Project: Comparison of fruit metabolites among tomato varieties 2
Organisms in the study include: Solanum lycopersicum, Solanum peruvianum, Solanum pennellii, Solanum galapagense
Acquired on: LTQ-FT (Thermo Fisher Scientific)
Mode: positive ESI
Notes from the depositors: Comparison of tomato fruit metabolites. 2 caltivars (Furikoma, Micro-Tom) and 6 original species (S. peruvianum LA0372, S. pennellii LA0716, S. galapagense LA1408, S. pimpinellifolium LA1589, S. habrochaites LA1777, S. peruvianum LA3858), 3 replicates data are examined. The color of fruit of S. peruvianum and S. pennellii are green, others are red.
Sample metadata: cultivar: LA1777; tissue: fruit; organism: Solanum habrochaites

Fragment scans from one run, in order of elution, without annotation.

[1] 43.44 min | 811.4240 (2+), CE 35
666.303 14
680.220 52
680.995 15
722.829 14
728.195 6
736.756 100
737.453 29
788.536 24
794.033 9
1066.463 8
1164.490 7
1165.500 18
1166.464 6
1222.534 8

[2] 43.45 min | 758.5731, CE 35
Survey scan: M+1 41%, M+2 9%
478.464 12
496.256 57
502.385 100
520.408 5

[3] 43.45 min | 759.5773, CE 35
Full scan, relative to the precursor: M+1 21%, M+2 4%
340.953 15
479.292 81
496.414 100
497.350 82
502.242 75
503.367 92
520.253 73
521.378 18
575.257 16
576.778 89
631.238 52

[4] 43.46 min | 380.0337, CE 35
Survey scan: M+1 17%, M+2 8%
311.882 100

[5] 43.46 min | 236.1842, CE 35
86.101 100

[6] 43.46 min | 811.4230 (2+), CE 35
666.390 20
680.362 62
681.538 6
722.966 17
728.144 6
736.767 100
737.480 36
788.329 20
788.935 9
793.745 10
1066.477 11
1164.485 9
1165.531 19
1222.571 8

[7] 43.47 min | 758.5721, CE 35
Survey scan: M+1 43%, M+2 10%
478.505 36
479.458 5
491.339 7
496.400 56
502.342 100
519.593 6
573.417 14
716.342 5

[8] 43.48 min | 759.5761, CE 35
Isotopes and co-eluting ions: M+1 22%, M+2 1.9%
319.096 13
395.297 11
443.134 14
443.967 11
478.236 100
479.207 89
489.473 8
496.304 80
497.289 56
502.297 69
503.282 43
576.368 32
630.560 5
715.721 33

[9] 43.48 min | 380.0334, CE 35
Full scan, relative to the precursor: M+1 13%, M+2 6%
311.940 100

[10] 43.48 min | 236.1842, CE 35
86.087 100
87.091 60

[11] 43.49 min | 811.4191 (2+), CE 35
666.175 11
680.006 17
680.621 34
723.153 13
727.776 6
736.919 100
737.954 6
788.564 20
793.709 6
1066.482 7
1164.497 5
1165.518 13
1166.540 5
1222.596 9

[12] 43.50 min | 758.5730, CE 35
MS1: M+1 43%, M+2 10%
255.310 42
478.354 49
496.658 63
502.218 100
520.347 35
573.332 17
575.776 7
617.404 31
641.399 63

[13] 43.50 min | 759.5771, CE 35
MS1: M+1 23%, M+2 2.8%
319.085 9
413.187 13
457.228 7
478.358 47
479.321 12
496.506 52
497.362 24
502.509 49
503.321 100
521.637 9
575.440 25
612.837 21
630.526 15
741.330 9

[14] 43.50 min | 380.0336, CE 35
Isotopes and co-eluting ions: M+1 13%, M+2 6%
311.968 100

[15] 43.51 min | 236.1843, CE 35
86.085 100
87.103 58

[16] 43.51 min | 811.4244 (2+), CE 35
666.162 15
680.241 46
681.030 15
722.772 15
728.134 6
736.773 100
737.462 28
788.491 24
793.919 10
1066.410 7
1164.470 8
1165.536 20
1166.482 6
1222.594 7

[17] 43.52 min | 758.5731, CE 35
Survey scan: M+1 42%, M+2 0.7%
478.122 100
480.556 9
496.445 52
502.294 88
520.522 6
573.643 31
575.334 29

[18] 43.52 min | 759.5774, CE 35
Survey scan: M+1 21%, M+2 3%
478.442 46
479.580 8
489.660 30
496.524 72
497.419 16
498.330 8
502.409 100
503.319 43
520.151 40
550.195 7
552.336 17
575.518 13
576.571 12
738.964 10

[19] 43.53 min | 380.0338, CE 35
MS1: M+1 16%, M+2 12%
311.946 100

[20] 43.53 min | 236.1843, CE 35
86.120 100
87.137 54

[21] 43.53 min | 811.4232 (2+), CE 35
666.406 12
679.865 11
680.478 36
722.998 12
736.917 100
737.909 5
788.486 20
793.725 6
995.367 4
1066.439 6
1164.591 8
1165.495 14
1166.548 6
1222.528 6

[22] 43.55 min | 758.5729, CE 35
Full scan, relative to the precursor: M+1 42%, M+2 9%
267.007 13
319.322 7
419.308 5
478.408 18
479.074 13
496.411 36
502.426 100
520.152 12
575.427 2
616.714 2
617.903 13

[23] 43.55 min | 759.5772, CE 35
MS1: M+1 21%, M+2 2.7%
330.400 12
378.324 12
446.081 5
478.306 52
496.161 100
497.363 93
502.428 88
503.335 90
506.417 8
575.322 13
604.210 15
621.608 8
676.337 8
735.399 18

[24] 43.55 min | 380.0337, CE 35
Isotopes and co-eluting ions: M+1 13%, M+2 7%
311.962 100

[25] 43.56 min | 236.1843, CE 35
86.106 100
87.173 61

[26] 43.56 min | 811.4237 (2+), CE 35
666.621 13
679.927 20
680.544 47
681.419 5
722.981 18
736.789 100
737.489 29
788.496 23
793.723 13
1066.429 8
1164.610 9
1165.564 19
1166.525 6
1222.679 10

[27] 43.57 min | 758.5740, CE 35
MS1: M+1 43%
396.137 81
478.039 29
478.739 60
496.074 15
496.677 41
502.427 100
561.190 19
575.450 11

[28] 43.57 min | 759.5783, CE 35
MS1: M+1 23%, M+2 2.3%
420.192 9
478.432 42
479.299 26
496.556 100
497.520 8
502.361 85
503.704 21
505.334 5
509.195 10
521.474 9
575.576 10
587.743 10
637.940 6
715.385 6

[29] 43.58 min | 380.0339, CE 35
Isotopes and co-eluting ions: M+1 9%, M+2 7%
311.945 100

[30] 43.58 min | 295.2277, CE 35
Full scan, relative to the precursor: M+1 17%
277.188 100

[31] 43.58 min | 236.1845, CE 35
86.075 100
87.095 57

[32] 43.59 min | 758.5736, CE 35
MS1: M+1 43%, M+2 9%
362.197 4
478.158 78
496.301 57
502.492 100
520.572 4
575.580 37
627.400 15

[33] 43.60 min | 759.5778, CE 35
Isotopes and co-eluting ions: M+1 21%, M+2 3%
478.785 17
479.538 12
480.709 3
496.339 56
497.358 12
502.239 100
503.089 27
520.282 7
521.443 4
573.334 3
575.594 10
576.414 2

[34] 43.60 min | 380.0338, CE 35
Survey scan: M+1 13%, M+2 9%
311.973 100

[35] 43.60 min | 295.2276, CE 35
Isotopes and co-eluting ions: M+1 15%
277.195 100

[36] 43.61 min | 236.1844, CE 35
86.101 100
87.097 54

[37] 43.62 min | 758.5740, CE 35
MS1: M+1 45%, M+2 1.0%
281.251 17
297.967 8
478.442 20
496.367 59
502.334 100
575.438 41
601.345 16
630.995 28

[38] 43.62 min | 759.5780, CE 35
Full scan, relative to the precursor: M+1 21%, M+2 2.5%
348.136 10
445.873 11
478.387 17
479.399 13
495.891 14
496.501 41
502.358 100
503.256 43
503.861 3
519.260 9
520.537 14
575.767 6
609.349 7
723.574 6

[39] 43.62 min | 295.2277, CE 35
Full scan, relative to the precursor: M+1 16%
277.189 100

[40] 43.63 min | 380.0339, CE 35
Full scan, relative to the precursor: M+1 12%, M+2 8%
311.942 100

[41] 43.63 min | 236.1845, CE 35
86.091 100
87.123 56

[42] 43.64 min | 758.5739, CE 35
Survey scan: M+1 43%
323.231 13
478.293 11
496.286 39
502.375 100
520.344 8
575.348 23
596.089 13
617.419 8
715.351 11

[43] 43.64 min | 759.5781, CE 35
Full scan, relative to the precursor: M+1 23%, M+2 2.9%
478.494 19
496.378 72
497.424 50
502.337 86
503.584 100
520.486 38
573.423 13
574.454 20
576.454 22
634.903 8
687.432 19
716.216 19

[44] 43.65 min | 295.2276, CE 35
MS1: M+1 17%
277.198 100

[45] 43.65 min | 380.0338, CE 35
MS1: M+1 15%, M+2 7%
311.956 100

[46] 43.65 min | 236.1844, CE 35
86.123 100
87.213 51

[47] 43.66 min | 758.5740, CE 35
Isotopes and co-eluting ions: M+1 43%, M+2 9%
265.996 14
443.324 11
478.407 47
479.345 11
496.281 100
502.262 58
502.887 22
520.334 10
573.494 5
575.345 12
617.386 4
678.358 5
690.703 5

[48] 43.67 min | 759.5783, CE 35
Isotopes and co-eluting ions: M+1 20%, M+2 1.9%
287.197 3
429.423 5
455.109 18
478.324 40
479.563 34
495.855 7
496.464 65
497.518 41
502.221 100
503.308 40
520.133 19
575.290 10
576.478 21

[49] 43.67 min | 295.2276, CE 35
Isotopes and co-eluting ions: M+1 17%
277.215 100

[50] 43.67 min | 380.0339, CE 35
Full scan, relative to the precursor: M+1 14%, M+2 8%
311.940 100

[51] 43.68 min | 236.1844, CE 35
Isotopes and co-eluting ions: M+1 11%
87.895 22
143.128 24
151.092 90
154.091 10
176.864 40
179.202 14
180.214 24
190.095 100
194.882 22
208.063 41

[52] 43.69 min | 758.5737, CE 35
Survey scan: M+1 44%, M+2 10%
478.409 84
496.441 100
502.286 94
575.523 9
615.274 4
735.280 28

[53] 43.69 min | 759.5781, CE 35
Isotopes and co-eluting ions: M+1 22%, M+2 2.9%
496.435 100
497.286 65
502.288 47
503.364 38
520.376 24
575.465 16
576.416 46

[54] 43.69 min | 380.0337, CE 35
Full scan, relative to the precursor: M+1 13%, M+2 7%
311.973 100

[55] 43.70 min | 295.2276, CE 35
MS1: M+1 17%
277.219 100

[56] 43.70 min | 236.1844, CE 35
151.100 30
162.116 38
166.187 100
178.077 42
180.228 31
189.204 21
191.040 17
194.198 21
218.227 27

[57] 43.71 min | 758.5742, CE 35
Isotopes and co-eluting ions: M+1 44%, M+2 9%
422.210 9
478.570 54
496.392 100
502.348 71
573.643 7
575.376 18
729.235 7

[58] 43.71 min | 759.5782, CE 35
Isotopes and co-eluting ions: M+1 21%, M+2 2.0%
403.164 9
478.183 12
479.107 11
496.378 56
497.288 6
502.426 100
503.320 53
576.589 6
603.078 77

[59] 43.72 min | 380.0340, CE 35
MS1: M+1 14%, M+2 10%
311.977 100

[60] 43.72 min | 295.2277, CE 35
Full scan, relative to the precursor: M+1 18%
277.177 100

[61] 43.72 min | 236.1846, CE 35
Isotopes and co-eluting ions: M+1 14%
86.090 100
87.192 61

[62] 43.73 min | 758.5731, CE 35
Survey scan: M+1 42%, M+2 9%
419.025 2
478.222 16
496.481 57
502.263 100
520.101 5
573.218 8
575.413 12
605.358 2
629.984 27

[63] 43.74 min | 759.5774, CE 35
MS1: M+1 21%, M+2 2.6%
445.948 4
478.452 34
479.535 55
496.211 22
497.245 29
498.997 10
502.397 100
503.336 24
519.999 4
521.341 5
543.265 6
557.441 11
575.400 5
666.959 6

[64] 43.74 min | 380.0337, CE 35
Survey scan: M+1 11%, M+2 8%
311.979 100

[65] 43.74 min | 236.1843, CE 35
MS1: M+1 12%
86.099 100
87.176 54

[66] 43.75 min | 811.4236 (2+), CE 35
666.178 14
667.060 4
680.251 55
680.976 16
723.102 13
728.130 6
736.785 100
737.481 40
788.526 22
793.362 5
1066.478 8
1164.450 9
1165.576 21
1222.634 7

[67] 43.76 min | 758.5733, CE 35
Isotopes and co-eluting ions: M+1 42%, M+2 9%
281.212 3
496.319 67
502.563 100
520.277 20
575.222 6
616.355 13
617.689 18
660.277 6
715.197 4
740.479 34

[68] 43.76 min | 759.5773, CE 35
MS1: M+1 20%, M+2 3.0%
407.393 10
478.354 39
479.503 15
481.040 8
490.075 4
496.447 77
497.324 30
502.168 50
503.152 100
520.179 13
576.477 34
731.095 8

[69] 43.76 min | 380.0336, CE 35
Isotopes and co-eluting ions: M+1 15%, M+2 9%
311.949 100

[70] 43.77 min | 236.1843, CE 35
86.087 100
87.110 55

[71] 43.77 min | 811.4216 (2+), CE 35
666.253 10
666.855 6
680.243 57
681.085 15
722.903 19
736.732 100
737.619 37
788.534 19
794.072 8
801.978 6
1066.475 9
1165.545 18
1166.453 5
1222.549 7

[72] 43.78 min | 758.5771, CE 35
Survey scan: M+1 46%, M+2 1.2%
443.107 15
479.723 39
502.430 100
520.219 33
573.624 41
660.807 33
715.020 29

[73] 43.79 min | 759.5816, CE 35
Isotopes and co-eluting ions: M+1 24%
465.252 9
478.442 58
479.309 20
496.540 100
497.458 11
502.431 38
503.436 86
520.218 8
520.985 30
576.105 16

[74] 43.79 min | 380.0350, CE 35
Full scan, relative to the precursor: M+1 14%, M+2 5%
311.922 100

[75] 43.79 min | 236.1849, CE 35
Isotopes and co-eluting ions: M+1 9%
86.076 100
87.086 54

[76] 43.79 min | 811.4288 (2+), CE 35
666.222 14
680.250 50
680.971 17
723.141 14
728.138 6
736.793 100
737.467 33
788.282 14
789.112 9
793.674 8
1066.509 10
1164.535 8
1165.489 20
1222.559 10

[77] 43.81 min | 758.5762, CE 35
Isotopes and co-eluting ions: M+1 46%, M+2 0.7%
265.228 10
478.463 65
496.525 100
502.534 64
520.213 50
573.536 15
575.463 10

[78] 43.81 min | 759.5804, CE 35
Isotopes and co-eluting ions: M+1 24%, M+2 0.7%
405.188 12
443.424 8
478.420 21
479.331 92
496.387 14
497.313 5
502.323 56
503.371 100
520.338 50
576.460 12
597.655 11
619.333 30
716.398 5

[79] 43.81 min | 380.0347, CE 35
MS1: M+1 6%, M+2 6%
311.909 100

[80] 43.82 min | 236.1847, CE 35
86.077 100
87.071 52

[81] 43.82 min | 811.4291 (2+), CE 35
666.553 8
680.364 44
681.410 4
723.096 10
728.133 4
736.964 100
788.514 20
793.950 9
1065.498 4
1066.492 4
1164.604 5
1165.556 13
1166.484 4
1222.557 6

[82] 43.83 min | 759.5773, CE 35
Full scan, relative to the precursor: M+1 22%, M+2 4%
258.038 6
262.172 4
477.193 5
478.405 41
479.442 23
491.473 7
496.346 100
497.334 24
502.393 71
503.201 36
520.383 3
539.150 11
575.485 7
576.336 16

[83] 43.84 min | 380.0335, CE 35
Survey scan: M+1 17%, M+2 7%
311.977 100

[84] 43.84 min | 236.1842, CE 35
86.106 100
87.123 58

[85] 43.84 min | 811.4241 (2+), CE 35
666.476 12
680.388 49
722.977 11
728.166 5
736.991 100
788.476 17
793.789 5
801.903 5
1066.474 7
1164.473 6
1165.538 16
1166.635 5
1221.639 3
1222.540 5

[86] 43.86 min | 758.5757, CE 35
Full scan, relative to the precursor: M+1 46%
478.335 86
478.937 4
496.485 100
502.443 93
519.910 6
695.033 7

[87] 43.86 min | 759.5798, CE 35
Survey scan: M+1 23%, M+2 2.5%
405.338 8
478.056 35
479.413 3
496.353 60
497.482 36
502.348 100
503.378 62
520.025 4
618.364 8
735.437 4

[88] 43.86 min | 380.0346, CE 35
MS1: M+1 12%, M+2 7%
311.967 100

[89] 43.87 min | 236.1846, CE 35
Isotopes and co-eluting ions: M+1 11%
86.100 100
87.125 58

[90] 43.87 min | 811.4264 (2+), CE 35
666.191 11
667.004 4
680.218 39
680.962 11
723.028 13
736.769 100
737.555 32
788.355 16
789.117 8
793.982 8
1066.505 6
1164.685 8
1165.559 19
1222.516 7

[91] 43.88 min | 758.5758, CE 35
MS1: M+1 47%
422.254 12
478.419 69
496.162 91
496.904 5
502.431 100
504.390 10
520.500 21
561.209 14
573.486 18
575.475 29
627.463 5
715.358 10
